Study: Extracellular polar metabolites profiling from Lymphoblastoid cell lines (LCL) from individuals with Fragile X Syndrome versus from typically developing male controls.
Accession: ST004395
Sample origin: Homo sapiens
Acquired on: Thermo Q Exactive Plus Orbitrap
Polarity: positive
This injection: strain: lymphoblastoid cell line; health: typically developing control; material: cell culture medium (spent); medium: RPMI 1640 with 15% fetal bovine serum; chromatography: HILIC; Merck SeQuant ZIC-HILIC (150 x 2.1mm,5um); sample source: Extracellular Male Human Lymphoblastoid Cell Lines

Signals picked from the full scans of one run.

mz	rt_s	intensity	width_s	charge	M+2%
126.091	541	5.5e4	52	-	-
169.133	541	4.6e4	48	-	-
166.064	543	4.8e4	42	-	-
310.113	543	4.2e4	9	-	-
262.038	544	1.7e5	17	-	-
284.019	544	6.1e4	12	-	-
211.028	544	5.5e4	35	-	-
88.073	544	5.4e4	51	-	-
709.513	544	5.2e4	29	-	-
160.152	544	5.1e4	25	-	-
95.086	544	4.6e4	31	-	-
329.972	544	4.0e4	10	-	-
616.175	544	3.9e4	16	-	-
174.131	544	3.6e4	12	-	-
351.212	545	1.2e5	13	-	-
306.001	545	6.3e4	15	-	-
150.014	545	4.4e4	7	-	-
178.086	545	3.0e4	16	-	-
342.064	547	5.1e4	9	-	-
110.097	547	4.7e4	39	-	-
255.018	547	4.3e4	10	-	-
759.219	547	3.5e4	12	-	-
298.101	548	1.8e5	15	-	-
223.056	548	7.8e4	10	-	-
141.051	548	6.1e4	52	-	-
192.138	548	4.7e4	9	-	-
88.078	548	3.9e4	19	-	-
101.116	548	3.7e4	17	-	-
182.030	548	3.7e4	9	-	-
148.087	548	3.5e4	15	-	-
162.998	550	2.4e5	12	-	-
184.980	550	2.1e5	13	-	-
320.082	550	8.7e4	12	-	-
200.041	550	7.4e4	29	-	-
106.086	550	6.6e4	54	-	-
303.006	550	5.0e4	6	-	-
324.988	550	4.1e4	7	-	-
220.133	550	3.8e4	38	-	-
109.101	550	3.7e4	16	-	-
257.006	550	3.7e4	6	-	-
107.967	550	3.3e4	9	-	-
239.102	550	3.3e4	9	-	-
358.233	550	2.8e4	10	-	-
150.027	550	2.7e4	16	-	-
124.041	551	1.0e5	39	-	-
222.022	551	6.7e4	13	-	-
117.960	551	5.3e4	22	-	-
255.046	551	4.7e4	15	-	-
166.097	551	4.5e4	55	-	-
142.948	551	3.9e4	10	-	-
205.082	551	3.9e4	7	-	-
160.983	551	3.6e4	17	-	-
128.954	553	3.3e5	23	-	-
260.053	554	5.4e4	9	-	-
144.927	554	5.2e4	22	-	-
245.074	554	5.0e4	12	-	-
198.017	554	4.5e4	16	-	-
332.331	554	4.1e4	22	-	-
190.992	556	9.3e4	13	-	-
176.066	556	8.9e4	13	-	-
576.192	556	6.1e4	19	-	-
277.150	556	5.4e4	12	-	-
161.096	556	3.7e4	17	-	-
912.795	557	1.2e5	12	-	-
124.041	557	9.3e4	28	-	-
326.008	557	6.3e4	10	-	-
251.054	557	4.0e4	9	-	-
122.006	557	3.9e4	16	-	-
136.112	557	3.9e4	25	-	-
140.069	557	3.8e4	15	-	-
73.077	559	1.9e5	75	-	-
98.072	559	1.9e5	76	-	-
381.079	559	5.6e4	23	-	-
126.103	559	4.8e4	25	-	-
160.181	559	4.8e4	28	-	-
191.066	559	4.7e4	10	-	-
568.982	559	4.2e4	7	-	-
306.977	560	2.2e5	16	-	-
318.932	560	5.8e4	7	-	-
212.212	560	5.2e4	42	-	-
87.100	560	4.9e4	32	-	-
108.081	560	4.3e4	51	-	-
198.124	560	3.9e4	35	-	-
236.073	560	3.1e4	16	-	-
560.951	561	1.0e5	10	-	-
250.945	561	7.1e4	16	-	-
300.968	561	6.6e4	12	-	-
580.938	561	5.9e4	12	-	-
855.872	561	4.0e4	12	-	-
525.020	563	1.8e5	9	-	-
157.074	563	1.5e5	16	-	-
93.045	563	1.5e5	15	-	-
304.027	563	1.2e5	13	-	-
547.001	563	9.6e4	10	-	-
252.961	563	9.6e4	13	-	-
503.022	563	7.2e4	9	-	-
129.139	563	6.7e4	42	-	-
901.796	563	6.5e4	12	-	-
254.956	563	5.5e4	12	-	-
190.118	563	5.4e4	9	-	-
111.069	563	5.2e4	12	-	-
403.425	563	4.8e4	32	-	-
151.983	564	4.0e5	13	-	-
337.977	564	4.0e5	15	-	-
296.950	564	3.8e5	15	-	-
111.075	564	2.5e5	15	-	-
536.974	564	2.5e5	12	1	60
296.106	564	2.1e5	13	-	-
339.972	564	1.9e5	15	-	-
298.946	564	1.7e5	15	-	-
558.956	564	1.6e5	10	-	-
280.983	564	1.1e5	9	-	-
338.975	564	7.5e4	10	-	-
74.024	564	6.5e4	10	-	-
82.014	564	6.2e4	59	-	-
143.118	564	4.4e4	15	-	-
242.030	566	1.7e5	13	-	-
122.027	566	1.6e5	15	-	-
195.026	566	1.3e5	13	-	-
74.099	566	1.2e5	43	-	-
912.662	566	1.1e5	20	-	-
120.011	566	1.0e5	15	-	-
318.129	566	6.9e4	12	-	-
326.126	566	6.2e4	10	-	-
171.096	566	5.7e4	13	-	-
137.082	566	4.6e4	22	-	-
113.112	566	4.5e4	16	-	-
186.008	566	4.0e4	41	-	-
126.074	566	3.6e4	20	-	-
134.071	566	3.0e4	12	-	-
309.165	567	1.7e5	16	-	-
186.221	567	1.3e5	62	-	-
404.953	567	8.5e4	6	-	-
153.999	567	8.0e4	13	-	-
270.148	567	5.5e4	19	-	-
177.999	567	5.2e4	12	-	-
191.139	567	4.9e4	13	-	-
99.100	567	4.6e4	52	-	-
160.152	567	4.2e4	23	-	-
186.196	567	3.7e4	22	-	-
160.097	567	3.6e4	13	-	-
137.107	569	8.7e4	110	-	-
235.092	569	7.8e4	13	-	-
291.155	569	6.4e4	13	-	-
180.138	569	4.0e4	16	-	-
87.044	569	3.2e4	7	-	-
394.927	570	1.1e5	12	-	-
416.909	570	7.9e4	7	-	-
396.922	570	5.6e4	6	-	-
388.181	572	8.6e4	10	-	-
155.081	572	5.7e4	54	-	-
309.128	572	5.6e4	30	-	-
122.060	572	5.0e4	23	-	-
212.084	572	4.7e4	17	-	-
101.116	572	3.5e4	12	-	-
305.097	573	1.3e5	9	-	-
262.103	573	1.1e5	10	-	-
136.112	573	4.1e4	14	-	-
86.084	573	3.6e4	19	-	-
136.087	575	9.4e4	127	-	-
151.086	575	7.9e4	38	-	-
855.809	575	6.1e4	10	-	-
188.092	575	5.5e4	20	-	-
133.086	575	4.5e4	9	-	-
192.138	575	3.8e4	17	-	-
202.107	575	3.4e4	9	-	-
912.596	576	1.2e5	9	-	-
335.931	576	9.9e4	49	-	-
224.111	576	7.2e4	98	-	-
170.081	576	5.1e4	33	-	-
146.980	577	2.9e5	6	-	-
460.823	577	2.1e5	22	-	-
414.883	577	1.8e5	26	-	-
336.894	577	1.5e5	16	-	-
152.070	577	1.4e5	23	-	-
98.984	577	1.0e5	29	-	-
273.108	577	7.7e4	20	-	-
912.928	577	6.0e4	22	-	-
101.060	577	4.9e4	59	-	-
461.917	579	4.3e5	14	-	-
416.860	579	4.0e5	13	-	-
255.097	579	1.2e5	14	-	-
174.149	579	4.5e4	45	-	-
141.983	579	3.1e4	10	-	-
134.045	580	2.3e5	22	-	-
154.086	580	8.5e4	19	-	-
149.071	580	6.5e4	30	-	-
309.973	580	6.4e4	24	-	-
85.048	580	4.3e4	29	-	-
391.883	580	4.0e4	16	-	-
133.061	582	1.7e5	20	-	-
120.081	582	1.2e5	40	-	-
276.155	582	7.3e4	11	-	-
256.081	582	7.2e4	14	-	-
238.952	582	6.4e4	14	-	-
483.899	582	6.1e4	13	-	-
291.118	582	4.1e4	10	-	-
116.034	582	3.8e4	9	-	-
901.730	583	8.8e4	10	-	-
88.112	583	7.8e4	80	-	-
293.097	583	5.2e4	20	-	-
161.096	583	3.5e4	17	-	-
238.071	585	1.1e5	20	-	-
482.805	585	7.1e4	19	-	-
83.050	585	6.7e4	22	-	-
353.137	585	6.1e4	11	-	-
578.774	585	5.2e4	14	-	-
170.117	585	4.9e4	32	-	-
912.730	586	2.3e5	7	-	-
247.140	586	2.2e5	11	-	-
357.933	586	1.8e5	29	-	-
358.875	586	1.7e5	39	-	-
223.074	586	1.4e5	7	-	-
120.966	586	8.7e4	36	-	-
114.128	586	6.7e4	68	-	-
155.118	586	5.6e4	62	-	-
168.065	586	5.5e4	13	-	-
234.185	586	3.7e4	9	-	-
403.083	587	3.0e5	11	-	-
138.055	587	8.4e4	61	-	-
179.118	587	7.9e4	61	-	-
196.064	587	7.7e4	17	-	-
274.092	587	6.3e4	19	-	-
215.102	587	6.0e4	17	-	-
109.101	587	5.2e4	24	-	-
610.183	587	5.1e4	10	-	-
112.040	587	4.8e4	13	-	-
104.101	589	3.6e5	9	-	-
292.102	589	2.3e5	10	-	-
214.099	589	7.6e4	27	-	-
334.933	589	6.1e4	20	-	-
293.907	589	5.5e4	48	-	-
519.370	589	5.5e4	55	-	-
104.120	590	3.3e5	13	-	-
912.797	590	1.8e5	7	-	-
385.073	590	1.7e5	13	-	-
206.102	590	1.7e5	16	-	-
425.065	590	7.5e4	6	-	-
182.084	590	7.3e4	24	-	-
436.865	592	1.3e5	23	-	-
758.219	592	9.8e4	23	-	-
414.863	592	8.5e4	40	-	-
428.275	593	1.3e5	156	-	-
83.050	593	7.9e4	10	-	-
124.076	593	7.2e4	55	-	-
136.062	593	5.1e4	35	-	-
183.975	595	7.8e4	29	-	-
178.058	595	5.4e4	13	-	-
164.128	595	4.9e4	14	-	-
339.264	596	1.1e5	64	-	-
71.050	596	6.2e4	16	-	-
278.909	597	1.1e5	19	-	-
458.847	597	1.0e5	25	-	-
127.123	597	5.7e4	79	-	-
109.064	599	1.8e5	19	-	-
171.153	599	7.8e4	10	-	-
759.220	599	5.2e4	46	-	-
90.055	599	5.0e4	64	-	-
209.033	599	5.0e4	32	-	-
86.084	599	4.2e4	9	-	-
106.114	600	3.7e5	20	-	-
104.120	600	1.6e5	16	-	-
237.954	600	1.5e5	42	-	-
104.090	600	1.2e5	19	-	-
104.127	600	1.1e5	22	-	-
213.094	600	5.4e4	23	-	-
298.091	602	1.3e5	14	-	-
124.041	602	9.8e4	26	-	-
262.906	603	3.4e5	52	-	-
104.142	603	2.7e5	13	-	-
300.891	603	1.1e5	41	-	-
156.149	603	7.2e4	52	-	-
109.101	603	5.3e4	12	-	-
174.131	603	4.2e4	6	-	-
233.149	603	4.0e4	7	-	-
203.006	605	2.3e5	75	-	-
236.957	605	1.9e5	72	-	-
379.915	605	1.4e5	20	-	-
163.098	605	8.7e4	23	-	-
105.045	605	7.4e4	130	-	-
259.957	605	7.2e4	13	-	-
402.839	605	7.1e4	23	-	-
240.924	605	7.0e4	42	-	-
289.150	605	5.9e4	10	-	-
380.857	606	1.5e5	37	-	-
300.983	606	1.1e5	19	-	-
111.075	606	9.4e4	35	-	-
315.889	606	6.9e4	39	-	-
958.901	606	4.2e4	9	-	-
309.127	606	3.8e4	22	-	-
291.129	608	2.8e5	10	-	-
223.119	608	1.4e5	98	-	-
217.129	608	8.8e4	14	-	-
124.112	608	6.6e4	60	-	-
215.102	608	6.2e4	22	-	-
141.066	608	5.8e4	10	-	-
244.896	608	4.2e4	35	-	-
211.108	608	4.1e4	9	-	-
173.140	609	8.5e4	12	-	-
238.952	609	7.1e4	22	-	-
126.128	609	6.7e4	77	-	-
158.081	609	6.6e4	42	-	-
359.153	609	6.2e4	7	-	-
335.155	609	5.0e4	10	-	-
208.118	609	4.9e4	7	-	-
161.096	609	4.7e4	81	-	-
277.139	610	1.8e5	14	-	-
122.096	610	6.2e4	49	-	-
188.110	610	4.2e4	16	-	-
309.165	612	3.3e5	13	-	-
317.131	612	2.1e5	14	-	-
232.118	612	1.9e5	22	-	-
139.098	612	9.5e4	26	-	-
267.062	612	7.2e4	19	-	-
175.119	612	6.7e4	28	-	-
83.050	612	5.7e4	47	-	-
315.152	612	5.1e4	9	-	-
84.081	613	3.8e5	33	-	-
284.196	613	2.9e5	139	-	-
130.097	613	1.3e5	16	-	-
291.155	613	9.9e4	16	-	-
241.154	613	5.6e4	67	-	-
272.258	613	4.7e4	70	-	-
120.102	615	6.2e4	41	-	-
162.112	615	6.1e4	48	-	-
100.040	615	5.0e4	64	-	-
106.050	615	4.4e4	9	-	-
163.123	615	3.6e4	13	-	-
178.086	616	4.3e4	70	-	-
110.097	616	4.1e4	28	-	-
143.118	616	3.9e4	17	-	-
149.071	616	3.9e4	29	-	-
278.880	616	3.8e4	26	-	-
168.102	616	3.7e4	13	-	-
265.126	616	3.4e4	12	-	-
134.071	616	3.2e4	23	-	-
153.066	616	3.1e4	31	-	-
121.040	616	2.8e4	12	-	-
266.109	618	6.0e4	29	-	-
267.118	618	4.1e4	17	-	-
258.110	618	3.9e4	15	-	-
179.118	619	1.2e5	38	-	-
140.082	619	1.2e5	71	-	-
138.102	619	6.0e4	20	-	-
313.175	619	4.4e4	25	-	-
141.066	619	4.4e4	55	-	-
223.107	619	4.2e4	23	-	-
89.073	619	4.1e4	51	-	-
212.084	619	3.6e4	9	-	-
169.097	619	3.2e4	23	-	-
126.075	619	2.8e4	12	-	-
168.069	621	2.3e5	19	-	-
370.073	621	1.1e5	13	-	-
154.086	621	7.2e4	65	-	-
425.992	621	5.9e4	10	-	-
901.664	621	5.8e4	12	-	-
213.159	621	4.8e4	58	-	-
107.061	621	4.5e4	58	-	-
146.117	621	3.8e4	16	-	-
119.090	621	3.8e4	13	-	-
117.066	621	3.6e4	25	-	-
277.103	622	1.2e5	13	-	-
487.204	622	6.8e4	10	-	-
233.124	622	4.6e4	9	-	-
180.904	622	3.5e4	15	-	-
442.146	624	3.3e5	13	1	-
295.093	624	1.8e5	13	-	-
464.128	624	8.1e4	13	-	-
144.927	624	3.8e4	23	-	-
177.102	624	3.4e4	7	-	-
201.984	625	1.3e5	16	-	-
186.196	625	3.8e4	48	-	-
188.129	625	3.6e4	33	-	-
220.925	626	8.3e4	29	-	-
245.947	626	6.6e4	17	-	-
480.829	626	4.1e4	10	-	-
117.139	626	3.2e4	19	-	-
322.873	628	6.3e4	41	-	-
281.938	628	5.6e4	39	-	-
71.050	628	5.5e4	54	-	-
519.370	628	4.8e4	66	-	-
158.922	628	4.5e4	12	-	-
136.062	628	4.4e4	6	-	-
303.920	628	4.3e4	28	-	-
154.122	628	3.5e4	52	-	-
382.865	629	1.1e5	51	-	-
134.117	629	1.0e5	41	-	-
284.888	629	5.5e4	39	-	-
124.937	629	4.3e4	25	-	-
108.081	629	3.9e4	133	-	-
216.878	629	3.3e4	12	-	-
136.112	629	3.1e4	33	-	-
128.953	631	2.2e5	28	-	-
129.139	631	9.6e4	19	-	-
502.315	631	3.5e4	7	-	-
100.112	632	4.4e5	82	1	-
130.123	632	1.7e5	28	-	-
192.050	632	5.5e4	10	-	-
89.108	632	4.9e4	26	-	-
156.102	632	4.2e4	143	-	-
